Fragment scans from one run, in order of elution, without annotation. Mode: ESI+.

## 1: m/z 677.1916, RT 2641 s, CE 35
658.3700: 100.0; 659.3825: 91.0; 522.5583: 39.1;
514.4481: 38.7; 641.3940: 28.5; 614.8079: 26.7;
644.1727: 26.1; 501.3503: 23.5; 618.5125: 23.4;
668.4515: 20.6

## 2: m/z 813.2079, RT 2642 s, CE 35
519.1370: 100.0; 651.1790: 65.3; 271.1268: 56.5;
663.2912: 21.7; 795.3891: 21.1; 794.6439: 13.5;
645.3295: 9.3; 681.2466: 6.9; 403.2284: 5.5;
777.3118: 4.5

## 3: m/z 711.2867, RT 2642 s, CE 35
693.3371: 100.0; 343.4005: 75.6; 692.4315: 57.0;
675.1896: 44.2; 433.1035: 26.0; 679.3704: 23.2;
570.3400: 18.3; 548.9567: 16.4; 565.4410: 14.9;
597.1234: 14.7

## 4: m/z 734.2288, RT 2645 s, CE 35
690.2845: 100.0; 651.1552: 54.2; 716.2816: 6.9;
420.2910: 4.9; 602.3237: 3.8; 332.1429: 2.7;
519.2079: 2.3

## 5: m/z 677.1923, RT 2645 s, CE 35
658.3903: 100.0; 659.3344: 90.1; 645.4910: 41.7;
515.5817: 34.0; 649.3914: 31.4; 478.2847: 31.3;
602.3484: 29.8; 633.3891: 29.7; 301.3621: 27.2;
591.3868: 23.8

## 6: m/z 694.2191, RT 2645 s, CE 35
675.3079: 100.0; 461.0747: 55.8; 443.2025: 34.3;
479.0656: 28.5; 661.2895: 19.8; 643.1850: 19.7;
339.0179: 18.0; 657.3235: 17.9; 676.3165: 17.8;
289.1219: 17.2

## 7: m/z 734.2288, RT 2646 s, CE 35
690.2696: 100.0; 651.1824: 56.3; 691.2928: 29.8;
652.1953: 13.1; 716.2116: 7.3; 420.2585: 5.4;
602.1926: 4.8; 464.3118: 2.6; 332.2570: 2.6;
717.2618: 2.5

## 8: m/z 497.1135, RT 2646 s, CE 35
478.2918: 100.0; 479.3034: 61.2; 460.2357: 38.6;
461.3020: 27.3; 453.3294: 13.7; 451.3141: 3.7;
329.2858: 2.1; 334.0721: 2.1

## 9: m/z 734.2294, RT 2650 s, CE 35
690.2704: 100.0; 651.1982: 58.2; 716.3138: 7.1;
420.2411: 6.4; 602.3608: 2.9; 519.1731: 2.4;
271.1277: 2.2; 288.2500: 2.2

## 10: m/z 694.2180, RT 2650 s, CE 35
675.2759: 100.0; 461.0677: 98.3; 478.9276: 79.3;
443.1348: 49.2; 339.0721: 39.8; 247.0612: 37.5;
289.1589: 33.3; 392.9808: 32.4; 676.3391: 31.2;
424.9985: 25.5

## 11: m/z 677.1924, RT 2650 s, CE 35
658.3767: 100.0; 633.3983: 85.2; 659.5824: 84.2;
632.3106: 52.5; 285.2541: 35.9; 644.1180: 35.5;
501.2662: 26.5; 530.2058: 18.1; 645.8369: 17.7;
386.2720: 17.2

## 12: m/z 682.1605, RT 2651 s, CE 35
395.1190: 100.0; 518.1346: 23.8; 500.2859: 14.0;
231.0257: 10.3; 663.3038: 5.7; 318.1565: 5.0;
214.1064: 4.8; 645.2255: 4.7; 336.0850: 4.3;
482.2501: 3.4

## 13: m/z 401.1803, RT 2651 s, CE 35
383.1672: 100.0; 365.1270: 7.7; 225.2012: 6.6;
243.1454: 6.0; 261.1190: 4.5; 189.0706: 3.0;
289.1514: 2.8; 301.0858: 2.7; 347.1987: 2.4;
197.1371: 2.4

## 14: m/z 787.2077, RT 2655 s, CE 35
287.1084: 100.0; 449.1796: 48.6; 754.2554: 27.1;
339.1064: 24.2; 317.0883: 22.6; 625.1866: 22.5;
479.2470: 15.6; 768.3308: 15.1; 329.2363: 8.2;
645.3933: 7.8

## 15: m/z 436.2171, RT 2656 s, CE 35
401.2566: 100.0; 248.8752: 96.9; 383.2394: 69.4;
274.1640: 63.5; 134.9805: 41.7; 418.2886: 41.0;
365.2246: 36.2; 230.8434: 27.0; 417.3019: 18.0;
347.1890: 16.1

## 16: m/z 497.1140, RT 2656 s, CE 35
478.3531: 100.0; 479.3447: 60.6; 460.3429: 32.9;
453.3520: 31.5; 461.3387: 14.4; 411.4021: 6.9;
435.4569: 5.1; 335.1540: 5.0; 452.4279: 4.9;
334.1069: 4.4

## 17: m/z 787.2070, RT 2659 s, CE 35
287.1452: 100.0; 449.0545: 46.6; 339.2100: 33.7;
317.1928: 28.2; 479.0701: 14.2; 625.3126: 14.1;
329.2971: 12.9; 769.3199: 11.4; 768.2698: 9.3;
359.1296: 7.6

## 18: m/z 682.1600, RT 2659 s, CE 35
395.1022: 100.0; 518.0960: 22.1; 500.0721: 11.7;
231.1085: 9.5; 336.1981: 5.9; 318.1847: 5.3;
213.9815: 5.1; 377.0708: 4.1; 663.2051: 3.9;
273.2052: 2.8

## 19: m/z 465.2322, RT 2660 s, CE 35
303.0646: 100.0; 447.1938: 4.6; 248.9660: 4.4;
446.1487: 4.1; 267.1015: 3.4; 333.1189: 3.2;
171.0267: 2.1

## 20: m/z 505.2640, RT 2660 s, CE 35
487.2022: 100.0; 373.2559: 75.3; 459.0117: 49.3;
371.4174: 46.4; 329.1438: 37.5; 324.3106: 32.1;
445.4456: 32.1; 257.2078: 30.2; 473.2902: 26.8;
393.9722: 24.0

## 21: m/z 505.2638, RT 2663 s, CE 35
373.2610: 100.0; 487.3562: 91.9; 371.1052: 50.5;
486.3533: 46.3; 438.8808: 42.7; 211.1360: 32.6;
343.3125: 27.5; 192.9499: 21.1; 445.2688: 20.2;
459.8553: 16.4

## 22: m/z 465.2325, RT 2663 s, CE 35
303.0363: 100.0; 446.2295: 9.8; 447.1806: 8.8;
249.1027: 8.1; 267.1009: 7.5; 333.1656: 6.7;
171.0258: 6.3; 284.9600: 4.3; 153.0612: 2.7;
295.0293: 2.6

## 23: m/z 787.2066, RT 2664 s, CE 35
287.1433: 100.0; 449.0820: 60.3; 339.2509: 35.5;
317.1392: 34.8; 479.0751: 27.7; 769.2380: 19.6;
625.3483: 17.5; 329.1621: 13.7; 359.1929: 11.1;
309.0862: 10.6

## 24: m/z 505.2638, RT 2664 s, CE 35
377.0420: 100.0; 488.1808: 54.9; 462.3578: 18.7;
470.3616: 15.5; 478.5643: 14.4; 341.2826: 12.9;
195.0965: 12.3; 445.3697: 10.6; 313.1683: 10.0;
338.8790: 9.8

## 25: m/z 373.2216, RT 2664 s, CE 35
211.0602: 100.0; 193.0014: 46.1; 354.9901: 38.0;
313.2243: 21.2; 135.0351: 20.5; 341.2581: 9.4;
175.1841: 8.8; 362.2679: 7.5; 355.9017: 7.3;
285.0947: 7.0

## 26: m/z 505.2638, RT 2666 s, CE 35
373.2661: 100.0; 487.3756: 92.9; 438.7565: 73.7;
343.2663: 61.8; 371.2874: 59.3; 439.3973: 59.1;
428.3814: 58.9; 476.9931: 44.9; 329.2406: 42.9;
257.0045: 40.5

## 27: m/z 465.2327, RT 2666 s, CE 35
303.0683: 100.0; 446.1841: 18.3; 447.3022: 13.9;
249.0350: 11.5; 267.1663: 10.5; 333.1969: 8.8;
170.9212: 6.8; 153.1205: 5.0; 332.3728: 4.7;
285.0740: 4.6

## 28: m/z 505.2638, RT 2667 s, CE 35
377.0552: 100.0; 488.2612: 94.1; 321.0316: 42.6;
338.7621: 35.8; 373.1491: 31.5; 341.1995: 30.5;
374.1974: 21.0; 309.0020: 20.4; 470.9811: 18.4;
313.0990: 16.6

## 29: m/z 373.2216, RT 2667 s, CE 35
211.1830: 100.0; 355.2563: 24.6; 193.1178: 23.0;
175.0760: 20.1; 119.1276: 19.2; 313.1715: 18.6;
135.0679: 11.2; 365.1084: 6.1; 343.0947: 4.6;
354.3971: 3.9

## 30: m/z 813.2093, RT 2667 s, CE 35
519.2030: 100.0; 651.2476: 72.7; 271.1429: 54.8;
433.1783: 6.2; 403.1718: 3.1; 565.2543: 2.6

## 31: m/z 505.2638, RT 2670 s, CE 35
320.6703: 100.0; 488.2887: 95.7; 338.8181: 45.8;
487.3824: 41.6; 341.1497: 36.9; 377.1333: 31.5;
462.2627: 28.9; 212.1263: 20.4; 497.0095: 18.4;
162.9422: 13.9

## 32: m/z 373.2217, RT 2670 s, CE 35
211.1261: 100.0; 193.0823: 34.6; 355.3006: 22.1;
135.1531: 18.3; 175.0725: 16.9; 313.2402: 14.5;
119.0682: 9.8; 354.2251: 8.1; 341.3171: 5.9;
345.1402: 4.0

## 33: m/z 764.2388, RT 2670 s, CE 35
720.2776: 100.0; 681.1741: 59.3; 746.1738: 6.5;
420.2914: 5.4; 595.3092: 2.3; 301.1743: 2.2

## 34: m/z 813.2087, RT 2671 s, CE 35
519.1770: 100.0; 651.2053: 80.5; 271.1008: 54.0;
652.3226: 14.8; 520.2302: 14.5; 433.1089: 7.1;
272.1114: 5.3; 565.1880: 3.4; 403.1896: 2.9;
475.1840: 2.5

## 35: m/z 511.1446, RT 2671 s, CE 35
245.0403: 100.0; 493.0392: 86.2; 263.0915: 41.7;
191.0582: 2.7; 335.1596: 2.2

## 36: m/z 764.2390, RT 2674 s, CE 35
720.3191: 100.0; 681.1927: 55.0; 420.1927: 5.5;
746.4109: 4.5; 301.2028: 2.5; 595.1108: 2.3;
549.2192: 2.2

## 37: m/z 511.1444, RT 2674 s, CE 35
245.0714: 100.0; 493.1437: 76.8; 263.1612: 38.1;
335.0938: 2.7; 191.0962: 2.5

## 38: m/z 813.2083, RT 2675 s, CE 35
519.1683: 100.0; 651.1766: 78.4; 271.0696: 52.7;
520.1932: 26.8; 652.2744: 26.8; 272.0859: 11.6;
433.1938: 7.1; 403.1711: 3.7; 565.1897: 3.4;
731.3718: 2.8

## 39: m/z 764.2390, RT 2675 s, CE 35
721.2784: 100.0; 720.2669: 86.7; 682.1685: 58.8;
681.2286: 58.0; 747.4125: 9.1; 420.2172: 5.3;
746.2533: 4.2; 595.0737: 4.1; 549.2192: 3.5;
421.3367: 2.7

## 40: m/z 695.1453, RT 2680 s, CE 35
271.0461: 100.0; 519.2661: 22.5; 609.2209: 22.4;
677.2324: 7.4; 676.4280: 4.5; 651.2421: 4.5;
433.1172: 2.5; 475.2418: 2.5; 313.1730: 2.5

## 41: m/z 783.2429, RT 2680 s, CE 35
591.4780: 100.0; 535.1523: 71.7; 750.3687: 42.1;
765.3454: 38.7; 263.2443: 26.0; 590.3932: 24.9;
255.0201: 21.2; 651.1943: 19.1; 737.3703: 17.5;
652.8411: 15.8

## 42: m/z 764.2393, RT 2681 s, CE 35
720.2398: 100.0; 681.2552: 60.6; 746.3055: 6.4;
420.3004: 5.3; 301.1789: 3.2; 549.1326: 3.0;
595.1793: 2.0

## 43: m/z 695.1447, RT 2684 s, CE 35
271.0718: 100.0; 519.1769: 21.5; 609.1931: 20.5;
677.3697: 5.3; 651.1205: 3.7; 433.2183: 3.1;
676.5115: 2.8; 475.2335: 2.6; 313.2189: 2.2

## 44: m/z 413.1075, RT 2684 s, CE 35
395.0264: 100.0; 248.8757: 24.9; 230.9700: 18.5;
394.1300: 14.9; 377.0004: 13.2; 369.3252: 8.7;
327.2278: 8.6; 367.1933: 6.1; 127.0095: 6.0;
189.1667: 4.5

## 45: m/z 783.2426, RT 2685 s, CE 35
535.2590: 100.0; 764.2249: 19.3; 591.4749: 19.2;
738.8539: 18.7; 742.7680: 14.8; 255.1037: 14.2;
713.8906: 13.8; 651.3787: 13.6; 750.3658: 12.4;
765.3298: 12.3

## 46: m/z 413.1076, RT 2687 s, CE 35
395.0511: 100.0; 248.9079: 27.1; 394.3896: 26.0;
231.0214: 23.1; 377.0024: 11.0; 366.8499: 7.5;
369.2361: 5.2; 189.0767: 4.3; 127.0860: 3.9;
255.1676: 3.5

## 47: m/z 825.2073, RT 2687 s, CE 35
806.4520: 100.0; 604.6564: 65.1; 807.5042: 42.7;
647.3624: 41.4; 762.5162: 40.4; 781.1998: 36.8;
788.3645: 31.7; 789.2505: 31.2; 749.4829: 29.6;
632.3264: 29.5

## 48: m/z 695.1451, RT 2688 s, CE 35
271.0472: 100.0; 609.1285: 25.1; 519.2097: 22.5;
677.3707: 4.6; 651.1405: 3.5; 433.1647: 3.3;
475.2292: 3.0; 676.6653: 2.7; 313.1924: 2.4

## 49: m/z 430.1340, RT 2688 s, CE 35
412.7567: 100.0; 248.7954: 98.9; 395.0261: 92.1;
376.7533: 74.2; 231.0395: 57.8; 411.9969: 24.1;
394.3332: 12.8; 188.9994: 9.1; 126.9052: 7.2;
359.0873: 7.0

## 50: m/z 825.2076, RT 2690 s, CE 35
801.2142: 100.0; 649.2907: 61.6; 793.3950: 56.1;
597.2355: 45.0; 781.2328: 42.8; 789.1950: 38.0;
739.3806: 35.8; 604.5281: 35.1; 242.9712: 30.2;
807.3048: 29.0

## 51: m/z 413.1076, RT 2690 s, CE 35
395.1068: 100.0; 248.9906: 25.4; 230.9892: 23.8;
377.0203: 12.7; 369.3387: 5.0; 353.2086: 3.6;
404.3976: 3.3; 127.0472: 3.2; 145.1350: 3.2;
367.2978: 3.0

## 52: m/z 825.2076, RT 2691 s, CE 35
694.3185: 100.0; 424.2821: 87.7; 556.2429: 55.2;
406.2933: 45.2; 271.2449: 31.5; 408.3887: 24.0;
782.5161: 23.8; 808.4926: 21.6; 520.3847: 21.5;
781.5041: 15.7

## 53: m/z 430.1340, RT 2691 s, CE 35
394.9195: 100.0; 412.7288: 93.4; 248.9394: 76.1;
376.9030: 74.5; 230.9056: 56.5; 411.9681: 31.8;
189.0680: 8.4; 126.9497: 6.7; 273.0127: 6.0;
230.2127: 5.6

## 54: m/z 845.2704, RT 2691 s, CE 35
682.5107: 100.0; 778.9166: 94.0; 826.4983: 32.9;
683.3551: 27.6; 684.1109: 26.5; 713.3969: 23.4;
779.8451: 22.9; 669.7975: 22.7; 765.1739: 21.9;
345.1166: 19.0

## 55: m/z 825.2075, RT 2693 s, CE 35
807.8097: 100.0; 380.4340: 69.9; 676.1501: 67.4;
753.7535: 63.2; 236.1827: 54.6; 781.6118: 49.6;
663.2250: 46.2; 693.2343: 27.7; 271.0094: 25.3;
788.4407: 23.7

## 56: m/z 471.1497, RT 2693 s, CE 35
223.1620: 100.0; 453.2045: 62.7; 427.3062: 57.2;
452.5142: 49.2; 205.2094: 40.0; 307.1510: 28.0;
163.0605: 25.0; 435.1617: 24.8; 289.0397: 21.3;
309.0839: 18.6

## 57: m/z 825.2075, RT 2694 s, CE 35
406.0844: 100.0; 694.2697: 75.3; 424.2044: 36.6;
807.5379: 26.2; 556.1343: 23.9; 280.1229: 18.0;
616.5558: 15.9; 794.3235: 15.8; 676.1426: 13.6;
502.2465: 13.4

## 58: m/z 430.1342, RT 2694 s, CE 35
412.8061: 100.0; 248.8768: 79.8; 395.0709: 76.4;
376.9808: 63.1; 230.8630: 60.1; 411.8685: 29.4;
248.1846: 14.0; 394.3687: 11.4; 376.1378: 10.2;
127.0001: 7.9

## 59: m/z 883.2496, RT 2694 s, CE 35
865.2003: 100.0; 836.6648: 70.8; 765.3976: 68.5;
855.2513: 53.2; 689.9346: 50.4; 660.7363: 47.9;
864.4623: 47.9; 754.9471: 47.0; 615.0184: 39.7;
253.1368: 29.3

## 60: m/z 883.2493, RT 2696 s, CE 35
763.2209: 100.0; 663.9393: 86.7; 838.7991: 70.1;
707.5856: 67.1; 443.7323: 59.8; 359.3958: 51.1;
846.6652: 44.9; 864.8859: 44.4; 748.9184: 41.0;
865.6082: 37.4

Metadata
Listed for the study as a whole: Petroselinum crispum, blank sample
Acquired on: LTQ-FT (Thermo Fisher Scientific)
Run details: tissue: shoot; cultivar: Paramount; treatment: cultivation shelf grown, 34S labeled; organism: Petroselinum crispum
Study: LC-MS analysis of parsley
Accession: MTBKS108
